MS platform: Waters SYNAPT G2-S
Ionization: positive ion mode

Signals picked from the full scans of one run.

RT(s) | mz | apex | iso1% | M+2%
352 | 351.0987 | 4.5e2 | - | -
352 | 624.3221 | 4.0e2 | - | -
352 | 103.9559 | 4.0e2 | - | -
352 | 483.2197 | 3.5e2 | - | -
352 | 213.1619 | 3.4e2 | - | -
352 | 682.3816 | 3.4e2 | - | -
352 | 277.1891 | 3.3e2 | - | -
352 | 259.2816 | 3.1e2 | - | -
352 | 614.3086 | 3.1e2 | - | -
352 | 522.5969 | 3.0e2 | - | -
352 | 263.1385 | 2.9e2 | - | -
355 | 233.0780 | 1.1e3 | - | -
355 | 222.1696 | 7.6e2 | - | -
355 | 167.1547 | 3.7e2 | - | -
355 | 182.1731 | 2.9e2 | - | -
360 | 224.1282 | 1.1e3 | - | -
360 | 781.1434 | 1.0e3 | - | -
360 | 179.0353 | 8.4e2 | - | -
360 | 571.2724 | 7.4e2 | - | -
360 | 363.2893 | 7.4e2 | - | -
360 | 139.1236 | 6.2e2 | - | -
360 | 125.0710 | 5.6e2 | - | -
360 | 388.3934 | 4.7e2 | - | -
360 | 460.2522 | 4.6e2 | - | -
360 | 375.2133 | 4.4e2 | - | -
360 | 601.3390 | 4.3e2 | - | -
360 | 331.2031 | 4.0e2 | - | -
360 | 709.4421 | 2.8e2 | - | -
360 | 629.3137 | 2.4e2 | - | -
363 | 681.2429 | 1.2e3 | - | -
363 | 409.1815 | 8.1e2 | - | -
363 | 142.0353 | 7.2e2 | - | -
363 | 726.2341 | 7.0e2 | - | -
363 | 120.9825 | 6.5e2 | - | -
363 | 478.2599 | 5.1e2 | - | -
363 | 305.1863 | 5.0e2 | - | -
363 | 129.0548 | 4.5e2 | - | -
363 | 251.1362 | 4.4e2 | - | -
363 | 287.2370 | 4.2e2 | - | -
363 | 532.2926 | 3.7e2 | - | -
368 | 229.1548 | 1.3e3 | - | -
368 | 365.1555 | 1.2e3 | - | -
368 | 269.2267 | 1.1e3 | - | -
368 | 697.2066 | 7.7e2 | - | -
368 | 195.1573 | 7.4e2 | - | -
368 | 244.1533 | 7.4e2 | - | -
368 | 231.0844 | 5.5e2 | - | -
368 | 181.0332 | 4.8e2 | - | -
368 | 395.1659 | 4.6e2 | - | -
368 | 121.0403 | 4.4e2 | - | -
368 | 369.3838 | 4.2e2 | - | -
368 | 163.0756 | 3.4e2 | - | -
372 | 178.1440 | 1.2e3 | - | -
372 | 508.3022 | 8.9e2 | - | -
372 | 552.2680 | 6.2e2 | - | -
372 | 176.1281 | 5.1e2 | - | -
372 | 751.5656 | 4.6e2 | - | -
372 | 725.2374 | 4.0e2 | - | -
376 | 313.0506 | 1.0e3 | - | -
376 | 661.2705 | 9.4e2 | - | -
376 | 346.9969 | 7.0e2 | - | -
376 | 498.2782 | 6.3e2 | - | -
376 | 116.0712 | 6.0e2 | - | -
376 | 477.3015 | 4.0e2 | - | -
376 | 223.2169 | 3.6e2 | - | -
380 | 537.2799 | 1.2e3 | - | -
380 | 705.1309 | 1.1e3 | 63 | 63
380 | 304.1313 | 1.1e3 | - | -
380 | 153.0413 | 8.4e2 | - | -
380 | 339.2862 | 8.4e2 | - | -
380 | 137.3228 | 8.2e2 | - | -
380 | 135.0669 | 7.9e2 | - | -
380 | 343.2943 | 7.1e2 | - | -
380 | 200.0849 | 7.1e2 | - | -
380 | 599.2633 | 6.0e2 | - | -
380 | 541.2589 | 5.2e2 | - | -
380 | 453.2072 | 4.9e2 | - | -
380 | 137.3417 | 4.7e2 | - | -
380 | 184.0732 | 4.1e2 | - | -
380 | 253.1918 | 3.6e2 | - | -
380 | 265.1111 | 2.8e2 | - | -
383 | 635.0591 | 1.3e3 | - | -
383 | 611.2544 | 1.1e3 | - | -
383 | 652.3785 | 1.1e3 | - | -
383 | 100.0761 | 1.1e3 | - | -
383 | 283.1221 | 1.0e3 | - | -
383 | 666.3934 | 9.3e2 | - | -
383 | 412.2826 | 9.2e2 | - | -
383 | 268.2629 | 8.6e2 | - | -
383 | 578.3376 | 7.2e2 | - | -
383 | 322.2124 | 7.2e2 | - | -
383 | 430.2943 | 7.0e2 | - | -
383 | 622.3615 | 7.0e2 | - | -
383 | 348.3268 | 6.0e2 | - | -
383 | 194.1173 | 5.8e2 | - | -
383 | 595.2845 | 5.7e2 | - | -
383 | 177.1122 | 5.5e2 | - | -
383 | 294.2044 | 5.3e2 | - | -
383 | 188.1284 | 5.2e2 | - | -
383 | 807.5600 | 4.8e2 | - | -
383 | 371.3249 | 4.8e2 | - | -
383 | 503.1074 | 4.5e2 | - | -
383 | 209.1662 | 4.2e2 | - | -
383 | 251.0464 | 4.1e2 | - | -
383 | 184.1702 | 3.5e2 | - | -
383 | 144.1021 | 3.5e2 | - | -
383 | 137.2574 | 3.2e2 | - | -
383 | 363.3090 | 3.2e2 | - | -
383 | 266.9978 | 3.2e2 | - | -
388 | 806.5689 | 1.1e3 | - | -
388 | 323.1960 | 1.0e3 | 33 | -
388 | 118.1230 | 9.4e2 | - | -
388 | 643.3136 | 9.1e2 | - | -
388 | 429.2370 | 8.4e2 | - | -
388 | 467.1877 | 8.4e2 | - | -
388 | 446.2581 | 5.8e2 | - | -
388 | 127.0243 | 5.7e2 | - | -
388 | 511.2166 | 5.2e2 | - | -
388 | 176.9997 | 5.0e2 | - | -
388 | 191.0557 | 4.6e2 | - | -
388 | 524.3676 | 4.5e2 | - | -
388 | 357.0109 | 3.2e2 | - | -
388 | 600.4637 | 3.0e2 | - | -
392 | 341.1809 | 8.5e2 | - | -
392 | 307.1201 | 6.8e2 | - | -
392 | 760.5823 | 6.6e2 | - | -
392 | 721.4962 | 5.9e2 | - | -
392 | 497.3411 | 4.9e2 | - | -
392 | 132.0553 | 3.9e2 | - | -
392 | 619.3167 | 3.4e2 | - | -
392 | 204.1129 | 2.6e2 | - | -
392 | 153.1403 | 2.3e2 | - | -
397 | 669.3316 | 1.2e3 | - | -
397 | 385.2055 | 5.2e2 | - | -
397 | 476.3068 | 4.5e2 | - | -
397 | 621.3915 | 3.4e2 | - | -
397 | 784.5844 | 3.2e2 | - | -
397 | 538.1606 | 3.1e2 | - | -
400 | 480.2762 | 1.2e3 | - | -
400 | 196.0732 | 1.1e3 | - | -
400 | 547.3564 | 1.1e3 | - | -
400 | 667.3100 | 8.6e2 | - | -
400 | 498.2874 | 8.5e2 | - | -
400 | 180.1000 | 7.9e2 | - | -
405 | 595.3166 | 1.4e3 | - | -
405 | 404.1604 | 1.3e3 | - | -
405 | 256.0968 | 1.2e3 | - | -
405 | 132.0814 | 1.1e3 | - | -
405 | 142.0650 | 1.0e3 | - | -
405 | 240.2678 | 9.9e2 | - | -
405 | 143.0730 | 8.1e2 | - | -
405 | 115.0546 | 7.2e2 | - | -
405 | 160.0769 | 3.3e2 | - | -
405 | 351.1406 | 2.8e2 | - | -
405 | 161.0979 | 2.4e2 | - | -
408 | 332.2057 | 1.1e3 | - | -
408 | 252.1708 | 1.0e3 | - | -
408 | 550.6300 | 7.4e2 | - | -
408 | 230.1390 | 5.8e2 | - | -
408 | 808.7375 | 2.6e2 | - | -
412 | 112.8962 | 1.3e3 | - | -
412 | 307.1470 | 1.1e3 | - | -
412 | 454.2158 | 9.6e2 | - | -
412 | 192.0401 | 8.4e2 | - | -
412 | 168.0874 | 8.4e2 | - | -
412 | 759.5699 | 6.8e2 | - | -
412 | 345.1878 | 6.7e2 | - | -
412 | 339.0992 | 5.7e2 | - | -
412 | 520.3351 | 5.6e2 | - | -
412 | 613.1854 | 4.4e2 | - | -
412 | 796.2765 | 3.3e2 | - | -
412 | 664.4590 | 3.3e2 | - | -
417 | 514.3322 | 1.4e3 | - | -
417 | 186.0771 | 1.2e3 | - | -
417 | 144.0664 | 1.2e3 | - | -
417 | 483.2216 | 3.0e2 | - | -
420 | 126.0554 | 9.7e2 | - | -
420 | 168.0662 | 8.8e2 | - | -
420 | 252.0514 | 5.9e2 | - | -
420 | 439.1924 | 5.6e2 | - | -
420 | 104.3155 | 4.2e2 | - | -
420 | 585.2922 | 3.1e2 | - | -
420 | 104.2996 | 3.0e2 | - | -
425 | 331.2028 | 2.8e2 | - | -
425 | 480.2742 | 2.5e2 | - | -
428 | 104.3055 | 2.4e2 | - | -
428 | 104.2206 | 2.1e2 | - | -
428 | 461.2576 | 1.8e2 | - | -
433 | 183.0624 | 8.4e2 | - | -
433 | 306.1042 | 3.7e2 | - | -
436 | 212.9784 | 8.8e2 | - | -
436 | 230.9504 | 7.4e2 | - | -
436 | 197.0048 | 6.4e2 | - | -
436 | 118.2977 | 5.9e2 | - | -
436 | 118.3441 | 5.5e2 | - | -
436 | 234.0453 | 5.3e2 | - | -
436 | 118.3196 | 4.7e2 | - | -
436 | 118.1406 | 4.1e2 | - | -
436 | 118.1570 | 4.0e2 | - | -
436 | 118.1314 | 3.9e2 | - | -
436 | 118.2914 | 3.7e2 | - | -
436 | 118.1835 | 2.8e2 | - | -
436 | 102.9681 | 1.9e2 | - | -
440 | 256.9652 | 5.5e2 | - | -
440 | 118.3085 | 5.5e2 | - | -
440 | 305.1582 | 3.6e2 | - | -
445 | 260.1485 | 1.1e3 | - | -
445 | 188.0050 | 7.4e2 | - | -
445 | 150.0584 | 5.8e2 | - | -
445 | 104.0538 | 5.7e2 | - | -
445 | 355.2625 | 4.6e2 | - | -
445 | 196.0827 | 4.3e2 | - | -
445 | 497.2320 | 4.2e2 | - | -
445 | 198.9756 | 3.7e2 | - | -
445 | 118.1515 | 3.5e2 | - | -
445 | 118.3486 | 3.3e2 | - | -
445 | 118.2228 | 3.2e2 | - | -
445 | 118.1255 | 3.1e2 | - | -
445 | 227.0074 | 2.8e2 | - | -
445 | 349.1825 | 2.7e2 | - | -
448 | 232.0491 | 1.1e3 | - | -
448 | 160.9014 | 1.1e3 | - | -
448 | 240.1081 | 9.0e2 | - | -
448 | 281.0483 | 4.6e2 | - | -
448 | 178.8738 | 4.3e2 | - | -
448 | 476.3065 | 3.6e2 | - | -
448 | 118.2569 | 3.6e2 | - | -
448 | 118.2460 | 3.1e2 | - | -
448 | 608.3853 | 3.0e2 | - | -
448 | 118.1656 | 2.9e2 | - | -
448 | 283.0452 | 2.8e2 | - | -
448 | 144.0328 | 2.6e2 | - | -
453 | 116.9684 | 1.2e3 | - | -
453 | 273.1669 | 7.8e2 | - | -
453 | 354.2834 | 3.6e2 | - | -
453 | 118.1967 | 3.2e2 | - | -
456 | 220.0831 | 1.0e3 | 24 | -
456 | 725.2260 | 6.1e2 | 60 | 67
456 | 206.1180 | 5.1e2 | - | -
456 | 195.1857 | 4.4e2 | - | -
456 | 239.1493 | 4.2e2 | - | -
461 | 276.0484 | 6.2e2 | - | -
461 | 327.2007 | 6.1e2 | - | -
461 | 284.0639 | 5.8e2 | - | -
461 | 120.9826 | 4.8e2 | - | -
461 | 175.1329 | 3.2e2 | - | -
461 | 564.3563 | 3.1e2 | - | -
461 | 152.1080 | 2.8e2 | - | -
461 | 781.1548 | 2.6e2 | - | -
464 | 203.9313 | 9.7e2 | - | -
464 | 222.1696 | 7.9e2 | - | -
464 | 255.0907 | 7.5e2 | - | -
464 | 307.0441 | 6.7e2 | - | -
464 | 751.2313 | 6.7e2 | - | -
464 | 604.9600 | 5.9e2 | - | -
464 | 305.1544 | 4.3e2 | - | -
464 | 479.2612 | 4.2e2 | - | -
464 | 149.0595 | 3.2e2 | - | -
464 | 176.1073 | 2.9e2 | - | -
468 | 332.9539 | 1.3e3 | - | -
468 | 142.0355 | 1.2e3 | - | -
468 | 511.9000 | 1.2e3 | - | -
468 | 366.9014 | 1.1e3 | - | -
468 | 179.0347 | 8.4e2 | - | -
468 | 272.1962 | 7.5e2 | - | -
468 | 342.2387 | 7.2e2 | - | -
468 | 479.9520 | 6.8e2 | - | -
468 | 226.1427 | 6.1e2 | - | -
468 | 192.1384 | 5.9e2 | - | -
468 | 331.2088 | 5.7e2 | - | -
468 | 642.9210 | 5.3e2 | - | -
468 | 209.2004 | 4.4e2 | - | -
468 | 142.0866 | 4.3e2 | - | -
468 | 242.2842 | 3.9e2 | - | -
468 | 310.1957 | 3.4e2 | - | -
468 | 285.3349 | 2.8e2 | - | -
473 | 283.1219 | 1.3e3 | - | -
473 | 132.1023 | 1.2e3 | - | -
473 | 495.9242 | 9.4e2 | - | -
473 | 190.0196 | 8.7e2 | - | -
473 | 350.9256 | 6.6e2 | - | -
473 | 636.8918 | 2.9e2 | - | -
473 | 178.1212 | 2.8e2 | - | -
476 | 457.9599 | 1.3e3 | 41 | 28
476 | 240.9866 | 1.2e3 | - | -
476 | 225.0089 | 7.3e2 | - | -
476 | 745.9371 | 6.0e2 | - | -
476 | 497.9263 | 5.1e2 | - | -
476 | 767.9247 | 4.9e2 | - | -
476 | 513.8944 | 4.1e2 | - | -
476 | 368.4242 | 3.7e2 | - | -
476 | 305.9795 | 3.2e2 | - | -
481 | 233.0630 | 1.3e3 | - | -
481 | 125.0261 | 1.3e3 | - | -
481 | 332.9575 | 1.1e3 | - | -
481 | 124.0872 | 9.4e2 | - | -
481 | 620.9292 | 9.0e2 | - | -
481 | 723.9564 | 8.9e2 | - | -
481 | 489.9096 | 8.3e2 | - | -
481 | 707.9898 | 7.1e2 | - | -
481 | 475.9286 | 6.8e2 | - | -
481 | 598.9558 | 5.9e2 | - | -
481 | 622.9271 | 5.7e2 | - | -
481 | 187.9573 | 4.7e2 | - | -
481 | 129.1022 | 3.5e2 | - | -
481 | 294.2056 | 3.3e2 | - | -
481 | 103.0062 | 3.2e2 | - | -
484 | 451.9573 | 1.1e3 | - | -
484 | 848.9708 | 9.4e2 | - | -
484 | 701.9889 | 9.2e2 | - | -
484 | 118.0658 | 8.9e2 | - | -
484 | 598.9450 | 8.8e2 | - | -
484 | 166.0022 | 8.2e2 | - | -
484 | 670.0301 | 8.0e2 | - | -
484 | 140.0026 | 7.6e2 | - | -
484 | 721.5033 | 6.7e2 | - | -
484 | 209.0952 | 6.2e2 | - | -
484 | 761.9144 | 6.2e2 | - | -
484 | 165.9648 | 4.6e2 | - | -
484 | 703.9838 | 4.4e2 | - | -
489 | 560.9926 | 1.3e3 | - | -
489 | 795.0561 | 1.3e3 | - | -
489 | 826.9990 | 1.3e3 | - | -
489 | 326.9423 | 1.2e3 | - | -
489 | 503.0589 | 1.2e3 | - | -
489 | 833.0011 | 1.1e3 | - | -
489 | 435.9886 | 1.0e3 | - | -
489 | 191.0143 | 9.8e2 | - | -
489 | 675.0209 | 8.4e2 | - | -
489 | 207.0299 | 7.6e2 | - | -
489 | 290.9805 | 7.0e2 | - | -
489 | 378.0464 | 6.8e2 | - | -
489 | 108.9958 | 6.5e2 | - | -
489 | 354.2843 | 5.6e2 | - | -
489 | 834.9951 | 4.9e2 | - | -
489 | 334.3330 | 4.2e2 | - | -
489 | 829.9998 | 2.9e2 | - | -
489 | 231.1580 | 2.7e2 | - | -
493 | 813.0226 | 1.3e3 | - | -
493 | 144.1381 | 1.3e3 | - | -
493 | 209.1721 | 1.1e3 | - | -
493 | 310.9721 | 9.8e2 | - | -
493 | 848.9868 | 8.9e2 | - | -
493 | 110.0077 | 8.1e2 | - | -
493 | 525.0389 | 8.0e2 | - | -
493 | 165.9748 | 7.1e2 | - | -
493 | 182.1902 | 5.3e2 | - | -
493 | 309.1739 | 4.0e2 | - | -
493 | 701.9737 | 3.7e2 | - | -
493 | 190.1446 | 3.6e2 | - | -
493 | 371.3253 | 3.3e2 | - | -
496 | 217.1049 | 1.2e3 | - | -
496 | 188.1754 | 1.1e3 | - | -
496 | 171.1492 | 1.1e3 | - | -
496 | 415.0346 | 1.0e3 | 40 | -
496 | 228.0995 | 9.6e2 | - | -
496 | 121.0398 | 7.7e2 | - | -
496 | 469.0446 | 7.5e2 | - | -
496 | 195.1217 | 6.6e2 | - | -
496 | 614.3824 | 6.5e2 | - | -
496 | 268.2625 | 6.4e2 | - | -
496 | 343.2950 | 3.3e2 | - | -
496 | 305.1555 | 2.4e2 | - | -
501 | 205.0678 | 1.2e3 | - | -
501 | 168.0664 | 1.2e3 | - | -
501 | 308.1854 | 7.2e2 | - | -
501 | 157.1700 | 6.5e2 | - | -
501 | 125.1120 | 6.1e2 | - | -
501 | 133.0864 | 5.5e2 | - | -
501 | 138.0905 | 5.0e2 | - | -
501 | 241.2364 | 4.2e2 | - | -
501 | 375.0974 | 4.2e2 | - | -
501 | 412.2171 | 3.8e2 | - | -
501 | 664.4580 | 3.6e2 | - | -
501 | 152.1074 | 3.5e2 | - | -
501 | 167.0817 | 3.4e2 | - | -
501 | 140.1431 | 3.2e2 | - | -
501 | 325.2102 | 2.7e2 | - | -
501 | 343.9905 | 2.7e2 | - | -
501 | 116.1071 | 2.7e2 | - | -
501 | 111.0926 | 2.6e2 | - | -
505 | 158.9966 | 1.2e3 | - | -
505 | 143.0312 | 8.9e2 | - | -
505 | 143.0822 | 6.9e2 | - | -
505 | 688.1901 | 6.8e2 | 41 | -
505 | 215.1390 | 6.1e2 | - | -
505 | 322.2121 | 5.0e2 | - | -
505 | 266.9973 | 4.7e2 | - | -
505 | 191.0548 | 4.7e2 | - | -
505 | 326.9659 | 4.7e2 | - | -
505 | 506.2767 | 4.3e2 | - | -
509 | 399.0874 | 1.3e3 | - | -
509 | 348.1689 | 1.3e3 | - | -
509 | 328.2212 | 5.8e2 | - | -
509 | 164.0920 | 4.4e2 | - | -
513 | 220.1174 | 1.3e3 | - | -
513 | 112.8963 | 8.3e2 | - | -
513 | 227.1396 | 6.7e2 | - | -
513 | 309.2160 | 6.1e2 | - | -
517 | 415.0371 | 9.2e2 | - | -
